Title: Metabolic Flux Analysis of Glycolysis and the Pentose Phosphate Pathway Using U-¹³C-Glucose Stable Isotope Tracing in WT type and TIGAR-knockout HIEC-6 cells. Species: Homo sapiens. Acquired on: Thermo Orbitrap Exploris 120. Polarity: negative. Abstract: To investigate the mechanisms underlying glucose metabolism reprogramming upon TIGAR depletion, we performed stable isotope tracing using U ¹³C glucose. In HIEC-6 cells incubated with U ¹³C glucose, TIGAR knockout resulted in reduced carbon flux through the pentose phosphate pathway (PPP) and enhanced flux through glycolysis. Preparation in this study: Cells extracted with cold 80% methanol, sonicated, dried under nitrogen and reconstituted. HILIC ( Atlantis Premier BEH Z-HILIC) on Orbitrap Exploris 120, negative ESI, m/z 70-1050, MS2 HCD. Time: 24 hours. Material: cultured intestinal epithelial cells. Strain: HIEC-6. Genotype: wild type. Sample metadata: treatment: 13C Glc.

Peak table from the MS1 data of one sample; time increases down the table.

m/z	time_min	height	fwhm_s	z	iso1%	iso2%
316.890	6.58	4.6e5	4	1	25	11
238.913	6.58	2.3e5	4	-	-	-
193.026	6.58	1.9e5	1	-	-	-
158.939	6.59	1.4e6	4	-	-	-
690.045	6.59	4.1e5	5	1	54	-
689.046	6.59	4.1e5	5	-	-	-
668.566	6.59	1.9e5	4	-	-	-
193.026	6.60	7.3e5	1	-	-	-
168.989	6.60	4.2e5	17	-	-	-
692.052	6.60	2.8e5	5	-	-	-
114.949	6.60	3.1e5	6	-	-	-
655.109	6.60	3.1e5	5	1	32	-
197.895	6.60	2.6e5	4	-	-	-
159.939	6.60	2.3e5	8	-	-	-
112.012	6.60	2.2e5	4	-	-	-
158.939	6.61	2.0e6	4	1	3	-
633.127	6.61	1.4e6	4	1	29	-
191.020	6.61	1.4e6	3	1	9	-
333.029	6.61	9.6e5	4	2	48	-
362.994	6.61	9.3e5	4	1	9	27
713.077	6.61	5.7e5	3	1	50	-
128.035	6.61	5.6e5	4	1	8	18
334.032	6.61	4.2e5	4	2	45	-
335.030	6.61	2.8e5	2	-	-	-
143.046	6.61	1.9e5	3	-	-	-
670.071	6.61	1.7e6	4	1	38	36
306.072	6.61	1.7e6	3	2	40	-
272.089	6.61	1.2e6	3	1	12	26
711.070	6.61	1.2e6	3	1	39	-
635.134	6.61	7.3e5	4	1	34	-
306.067	6.61	6.6e5	4	-	-	-
306.077	6.61	5.1e5	3	1	15	29
334.026	6.61	5.1e5	4	-	-	-
307.577	6.61	4.6e5	2	2	21	-
307.070	6.61	2.6e5	3	2	36	-
637.141	6.61	2.6e5	4	-	-	-
307.075	6.61	6.4e5	3	1	15	10
111.009	6.61	6.2e5	4	-	-	-
361.996	6.61	5.6e5	4	-	-	-
338.049	6.61	4.0e5	3	1	17	-
133.014	6.61	2.7e5	5	-	-	-
254.078	6.61	2.5e5	3	-	-	-
402.995	6.61	2.5e5	5	-	-	-
482.961	6.62	1.3e6	5	-	-	-
669.070	6.62	1.3e6	4	-	-	-
274.872	6.62	3.6e5	4	-	-	-
715.084	6.62	2.4e5	3	1	57	27
669.569	6.62	2.2e5	3	-	-	-
281.038	6.62	1.2e6	4	-	-	-
487.978	6.62	5.0e5	4	1	18	20
178.884	6.62	2.7e5	4	-	-	-
363.992	6.62	2.3e5	4	-	-	-
380.963	6.63	5.8e5	3	1	12	-
691.050	6.63	2.2e5	5	-	-	-
78.959	6.64	7.5e5	8	-	-	-
201.025	6.64	3.6e5	14	-	-	-
598.902	6.64	2.2e5	5	-	-	-
539.879	6.65	6.6e5	5	-	-	-
544.896	6.65	2.7e5	5	-	-	-
111.020	6.65	2.5e5	3	-	-	-
199.851	6.65	6.8e5	5	-	-	-
114.934	6.66	5.8e5	1	-	-	-
117.929	6.66	1.4e6	9	-	-	-
214.859	6.66	1.3e6	11	-	-	-
111.020	6.66	2.4e5	3	-	-	-
316.779	6.66	2.1e5	5	1	34	-
561.861	6.66	2.0e5	5	-	-	-
276.821	6.67	2.9e5	7	-	-	-
132.900	6.68	5.1e5	3	-	-	-
292.837	6.68	2.5e5	7	-	-	-
296.829	6.69	1.9e5	6	-	-	-
295.831	6.69	7.1e5	7	-	-	-
114.934	6.69	6.2e5	3	-	-	-
137.892	6.69	3.6e5	4	-	-	-
118.927	6.70	4.7e5	2	-	-	-
196.904	6.70	3.3e5	8	-	-	-
158.939	6.71	8.9e5	4	-	-	-
99.926	6.71	3.5e5	4	-	-	-
135.895	6.71	1.2e6	1	-	-	-
132.900	6.71	5.7e5	1	-	-	-
96.970	6.72	4.8e5	7	-	-	-
117.929	6.73	1.5e6	4	-	-	-
114.934	6.73	7.3e5	3	-	-	-
132.900	6.73	4.7e5	3	-	-	-
99.926	6.73	3.6e5	4	-	-	-
135.895	6.73	1.0e6	5	-	-	-
173.104	6.74	3.9e5	1	-	-	-
141.017	6.75	1.1e6	4	-	-	-
590.064	6.75	2.2e5	4	1	19	28
585.047	6.75	6.6e5	4	1	12	5
99.926	6.75	3.5e5	1	-	-	-
137.892	6.76	3.4e5	8	-	-	-
131.083	6.76	1.1e6	1	-	-	-
114.934	6.76	8.3e5	3	-	-	-
192.911	6.77	1.4e6	16	-	-	-
176.895	6.77	1.2e6	17	-	-	-
177.903	6.77	4.1e5	4	-	-	-
132.900	6.77	3.9e5	7	-	-	-
284.920	6.80	2.3e5	10	-	-	-
99.926	6.80	3.8e5	2	-	-	-
156.078	6.80	3.5e5	6	-	-	-
231.063	6.80	2.9e5	6	1	10	32
369.198	6.80	8.8e5	4	1	13	-
114.934	6.80	7.6e5	2	-	-	-
289.045	6.81	3.7e5	8	-	-	-
154.947	6.81	3.5e5	7	-	-	-
290.043	6.81	5.5e5	8	1	10	-
196.904	6.81	4.4e5	7	-	-	-
133.014	6.81	2.1e5	7	-	-	-
255.107	6.82	7.3e5	7	-	-	-
174.108	6.82	3.9e5	4	-	-	-
176.895	6.82	1.2e6	6	-	-	-
177.903	6.82	5.2e5	5	-	-	-
117.929	6.83	1.8e6	7	-	-	-
135.895	6.83	8.0e5	3	-	-	-
141.017	6.84	9.9e5	2	-	-	-
192.911	6.85	1.5e6	11	-	-	-
114.934	6.85	8.6e5	5	-	-	-
158.939	6.85	8.2e5	15	-	-	-
117.929	6.85	1.8e6	2	-	-	-
135.895	6.85	8.8e5	2	-	-	-
99.926	6.85	3.8e5	6	-	-	-
168.989	6.86	4.2e5	3	-	-	-
177.895	6.87	2.1e5	18	-	-	-
135.895	6.87	7.8e5	1	-	-	-
141.017	6.88	1.2e6	4	-	-	-
191.984	6.88	5.6e5	1	1	9	-
120.032	6.88	2.1e5	56	-	-	-
118.927	6.88	5.1e5	12	-	-	-
137.892	6.89	2.9e5	2	-	-	-
135.895	6.90	9.5e5	2	-	-	-
132.900	6.90	4.1e5	1	-	-	-
99.926	6.90	3.3e5	2	-	-	-
218.958	6.90	1.9e5	108	-	-	-
114.934	6.90	7.1e5	3	-	-	-
96.970	6.90	3.3e5	12	-	-	-
176.895	6.91	1.1e6	2	-	-	-
194.900	6.91	2.0e5	9	-	-	-
132.900	6.93	4.3e5	3	-	-	-
177.903	6.93	4.0e5	2	-	-	-
191.984	6.94	5.6e5	6	-	-	-
141.017	6.96	1.2e6	4	1	6	-
173.104	6.96	8.4e5	2	-	-	-
190.986	6.96	2.1e5	74	-	-	-
135.895	6.97	1.0e6	6	-	-	-
199.851	6.97	2.4e5	5	-	-	-
99.926	6.97	3.9e5	5	-	-	-
168.989	6.98	4.2e5	7	-	-	-
295.831	6.98	3.4e5	6	1	8	8
117.929	6.99	1.7e6	4	-	-	-
217.854	6.99	9.5e5	9	1	6	2
294.831	6.99	1.2e6	6	-	-	-
173.104	7.00	6.0e5	3	-	-	-
214.859	7.00	4.4e5	8	-	-	-
211.929	7.00	2.1e5	12	-	-	-
177.903	7.02	3.8e5	4	-	-	-
117.929	7.03	1.8e6	1	-	-	-
192.911	7.03	1.5e6	4	-	-	-
132.900	7.03	4.3e5	2	-	-	-
145.098	7.03	1.4e6	2	-	-	-
176.895	7.03	1.2e6	4	-	-	-
118.927	7.03	4.4e5	3	-	-	-
173.104	7.03	4.2e5	3	-	-	-
114.934	7.04	8.9e5	4	-	-	-
135.895	7.04	8.5e5	3	-	-	-
191.984	7.04	5.3e5	2	-	-	-
132.900	7.04	4.3e5	7	-	-	-
117.929	7.05	1.8e6	2	-	-	-
118.927	7.05	4.4e5	1	-	-	-
168.989	7.05	4.0e5	2	1	7	-
115.921	7.05	3.5e5	1	-	-	-
236.953	7.05	1.2e6	4	1	4	-
115.921	7.07	6.1e5	1	-	-	-
284.920	7.07	3.3e5	10	-	-	-
146.102	7.08	4.5e5	2	1	10	-
168.989	7.08	4.1e5	2	-	-	-
274.880	7.08	2.0e5	46	1	23	-
177.903	7.08	6.1e5	3	-	-	-
227.101	7.08	5.7e5	9	-	-	-
154.947	7.08	4.5e5	9	-	-	-
166.984	7.08	2.2e5	10	-	-	-
192.911	7.08	1.9e6	4	-	-	-
236.953	7.08	1.3e6	13	-	-	-
99.926	7.08	4.3e5	2	-	-	-
321.060	7.08	3.3e5	10	1	15	38
203.057	7.08	2.4e5	8	1	11	-
115.921	7.09	8.1e5	1	-	-	-
408.142	7.09	6.4e5	6	1	18	-
313.186	7.09	5.1e5	5	1	15	-
261.039	7.09	3.2e5	11	-	-	-
407.145	7.09	2.9e5	7	-	-	-
266.909	7.09	2.4e5	7	-	-	-
237.953	7.09	2.1e5	14	-	-	-
209.155	7.09	2.1e5	12	-	-	-
117.929	7.10	2.0e6	6	1	8	-
176.895	7.10	1.6e6	6	-	-	-
100.934	7.10	1.0e6	5	-	-	-
490.145	7.10	2.1e5	7	-	-	-
322.058	7.10	7.0e5	12	-	-	-
158.939	7.10	6.3e5	1	-	-	-
384.098	7.10	5.5e5	5	1	15	-
273.969	7.10	4.3e5	5	1	10	81
133.014	7.10	2.7e5	7	-	-	-
172.958	7.10	2.6e5	8	-	-	-
314.930	7.11	3.0e5	12	1	22	-
262.037	7.11	2.9e5	9	-	-	-
192.911	7.11	1.8e6	1	-	-	-
201.071	7.11	3.7e5	9	-	-	-
158.939	7.12	6.3e5	2	-	-	-
194.900	7.12	2.6e5	10	-	-	-
99.926	7.12	3.1e5	2	-	-	-
177.895	7.12	2.3e5	20	-	-	-
238.913	7.13	3.5e5	14	-	-	-
114.934	7.13	8.9e5	5	-	-	-
304.979	7.13	5.3e5	40	-	-	-
99.926	7.13	4.7e5	2	-	-	-
158.939	7.16	7.7e5	2	-	-	-
177.903	7.16	4.8e5	3	-	-	-
176.895	7.16	1.5e6	2	-	-	-
118.927	7.16	4.9e5	10	-	-	-
132.900	7.16	4.2e5	2	-	-	-
96.970	7.16	2.8e5	12	-	-	-
168.989	7.17	4.3e5	2	-	-	-
131.083	7.17	2.5e5	13	-	-	-
114.934	7.18	8.6e5	3	-	-	-
176.895	7.19	1.4e6	2	-	-	-
196.904	7.19	4.7e5	11	-	-	-
203.087	7.19	3.2e5	50	-	-	-
141.017	7.19	9.2e5	1	-	-	-
137.892	7.19	3.2e5	2	-	-	-
117.929	7.20	1.8e6	5	-	-	-
192.911	7.20	1.5e6	5	-	-	-
135.895	7.20	9.8e5	1	-	-	-
191.984	7.20	4.8e5	5	-	-	-
99.926	7.20	4.1e5	4	-	-	-
176.895	7.22	1.2e6	9	-	-	-
99.926	7.22	3.3e5	1	-	-	-
141.017	7.22	9.7e5	2	-	-	-
191.984	7.22	5.0e5	4	-	-	-
168.989	7.22	4.6e5	3	-	-	-
158.939	7.22	8.5e5	11	-	-	-
194.900	7.23	2.0e5	9	-	-	-
135.895	7.23	1.0e6	5	-	-	-
99.926	7.23	3.8e5	8	-	-	-
168.989	7.24	4.5e5	3	1	6	-
132.900	7.24	4.8e5	3	-	-	-
177.903	7.26	3.8e5	1	-	-	-
78.959	7.26	2.3e5	8	-	-	-
117.929	7.27	1.7e6	1	-	-	-
168.989	7.28	4.5e5	3	-	-	-
192.911	7.29	1.2e6	1	-	-	-
135.895	7.29	1.1e6	8	-	-	-
132.900	7.29	4.5e5	2	-	-	-
177.903	7.29	3.4e5	13	-	-	-
192.911	7.31	1.2e6	9	-	-	-
236.953	7.31	6.3e5	15	-	-	-
132.900	7.31	4.7e5	5	-	-	-
217.854	7.33	9.4e5	9	-	-	-
137.892	7.34	3.5e5	8	1	9	-
176.895	7.35	8.3e5	1	-	-	-
118.927	7.36	3.9e5	1	-	-	-
176.895	7.36	7.9e5	9	-	-	-
99.926	7.36	3.4e5	3	-	-	-
96.970	7.37	2.6e5	29	-	-	-
168.989	7.38	4.3e5	2	-	-	-
137.892	7.38	3.3e5	2	-	-	-
199.851	7.38	2.7e5	12	-	-	-
145.099	7.39	4.0e5	2	-	-	-
78.959	7.39	2.2e5	1	-	-	-
196.904	7.39	2.4e5	29	-	-	-
141.017	7.40	1.1e6	5	-	-	-
117.929	7.41	1.6e6	4	-	-	-
135.895	7.41	1.0e6	7	-	-	-
132.900	7.41	4.5e5	2	-	-	-
137.892	7.41	3.2e5	5	-	-	-
218.852	7.41	2.7e5	50	-	-	-
168.989	7.41	4.7e5	9	-	-	-
116.972	7.41	2.8e5	2	-	-	-
114.934	7.42	6.6e5	2	-	-	-
191.984	7.43	4.6e5	5	-	-	-
132.900	7.43	4.3e5	1	-	-	-
118.927	7.44	4.3e5	6	-	-	-
117.929	7.44	1.5e6	4	-	-	-
141.017	7.44	1.1e6	7	-	-	-
295.831	7.44	4.9e5	48	1	9	-
217.854	7.45	1.0e6	51	-	-	-
78.959	7.45	2.3e5	15	-	-	-
240.871	7.45	3.0e5	27	-	-	-
118.927	7.46	3.3e5	2	-	-	-
237.871	7.46	2.0e5	27	-	-	-
238.870	7.46	2.0e5	20	-	-	-
214.859	7.46	4.9e5	52	-	-	-
132.900	7.46	4.7e5	5	-	-	-
116.972	7.47	2.5e5	2	-	-	-
292.837	7.47	2.0e5	40	1	20	-
233.867	7.48	2.0e5	94	-	-	-
191.984	7.48	4.6e5	2	1	8	-
145.098	7.48	2.4e5	3	-	-	-
192.911	7.49	8.2e5	20	-	-	-
202.079	7.49	3.8e5	63	-	-	-
211.929	7.49	2.2e5	20	-	-	-
276.821	7.49	1.9e5	41	-	-	-
294.831	7.50	1.6e6	52	-	-	-
340.796	7.50	2.2e5	20	-	-	-
117.929	7.51	1.5e6	6	-	-	-
176.895	7.51	6.7e5	4	-	-	-
99.926	7.51	3.5e5	2	-	-	-
137.892	7.51	3.4e5	6	-	-	-
177.903	7.53	2.3e5	24	-	-	-
99.926	7.54	3.3e5	4	-	-	-
199.851	7.54	2.3e5	5	-	-	-
168.989	7.55	5.2e5	3	-	-	-
118.927	7.55	3.7e5	5	-	-	-
132.900	7.56	4.4e5	3	-	-	-
141.017	7.59	1.1e6	5	-	-	-
137.892	7.59	3.5e5	6	-	-	-
99.926	7.59	3.1e5	1	-	-	-
135.895	7.59	9.8e5	8	-	-	-
199.851	7.59	2.4e5	11	-	-	-
117.929	7.60	1.4e6	5	-	-	-
176.895	7.60	6.3e5	3	-	-	-
118.927	7.60	3.7e5	3	-	-	-
168.989	7.61	5.0e5	5	-	-	-
99.926	7.63	2.8e5	2	-	-	-
176.895	7.65	5.9e5	2	-	-	-
118.927	7.65	3.6e5	4	-	-	-
132.900	7.66	4.1e5	2	-	-	-
135.895	7.67	9.0e5	2	-	-	-
99.926	7.68	2.8e5	2	-	-	-
191.984	7.68	4.5e5	7	-	-	-
211.929	7.68	2.5e5	75	-	-	-
168.989	7.69	4.6e5	2	-	-	-
137.892	7.69	2.8e5	1	-	-	-
132.900	7.69	3.9e5	2	-	-	-
118.927	7.69	3.4e5	1	-	-	-
117.929	7.70	1.4e6	3	-	-	-
141.017	7.71	1.1e6	7	-	-	-
176.895	7.71	5.5e5	5	-	-	-
99.926	7.71	3.0e5	5	-	-	-
168.989	7.72	4.4e5	1	-	-	-
114.934	7.72	6.4e5	2	-	-	-
137.892	7.73	3.1e5	5	-	-	-
114.934	7.73	5.3e5	2	-	-	-
78.959	7.73	1.9e5	20	-	-	-
168.989	7.74	5.1e5	2	-	-	-
135.895	7.75	9.3e5	4	-	-	-
132.900	7.75	4.3e5	3	-	-	-
191.984	7.76	4.2e5	4	-	-	-
141.017	7.77	1.1e6	4	-	-	-
199.851	7.78	2.0e5	10	-	-	-
114.934	7.79	5.9e5	4	-	-	-
135.895	7.79	9.4e5	1	-	-	-
176.895	7.79	5.2e5	8	-	-	-
192.911	7.80	6.4e5	5	-	-	-
132.900	7.80	4.2e5	5	-	-	-
117.929	7.81	1.4e6	4	-	-	-
135.895	7.81	8.7e5	4	-	-	-
158.939	7.81	8.5e5	37	-	-	-
99.926	7.81	3.0e5	6	-	-	-
191.984	7.83	3.9e5	4	-	-	-
118.927	7.83	3.3e5	2	-	-	-
168.990	7.83	4.2e5	3	-	-	-
117.929	7.84	1.3e6	3	-	-	-
114.934	7.85	6.3e5	2	-	-	-
141.017	7.86	1.2e6	5	-	-	-
132.900	7.90	4.6e5	6	-	-	-
137.892	7.90	3.1e5	9	-	-	-
114.934	7.91	6.0e5	4	-	-	-
176.895	7.92	4.3e5	1	-	-	-
191.984	7.92	3.9e5	11	-	-	-
114.934	7.93	5.7e5	4	-	-	-
141.017	7.93	1.1e6	12	-	-	-
117.929	7.94	1.4e6	3	-	-	-
176.895	7.94	4.6e5	2	-	-	-
238.836	7.97	2.0e5	125	-	-	-
137.892	7.97	3.0e5	3	1	11	-
99.926	7.97	2.8e5	5	-	-	-
168.989	7.98	4.7e5	4	-	-	-
132.900	7.98	4.0e5	5	-	-	-
199.851	8.00	1.9e5	23	-	-	-
117.929	8.00	1.3e6	2	-	-	-
192.911	8.01	5.1e5	34	-	-	-
118.927	8.01	3.1e5	4	-	-	-
135.895	8.03	8.5e5	1	-	-	-
132.900	8.03	4.1e5	4	-	-	-
176.895	8.03	4.2e5	1	-	-	-
117.929	8.04	1.3e6	2	-	-	-
137.892	8.05	3.1e5	6	-	-	-
176.895	8.06	3.9e5	1	-	-	-
114.934	8.07	6.0e5	5	-	-	-
114.934	8.08	5.8e5	2	-	-	-
132.900	8.08	3.8e5	1	-	-	-
118.927	8.08	3.6e5	2	-	-	-
117.929	8.10	1.2e6	3	-	-	-
132.900	8.11	3.7e5	2	-	-	-
118.927	8.11	3.3e5	2	-	-	-
141.017	8.12	1.1e6	4	-	-	-
176.895	8.12	4.2e5	4	-	-	-
117.929	8.14	1.3e6	2	-	-	-
135.895	8.14	8.9e5	11	-	-	-
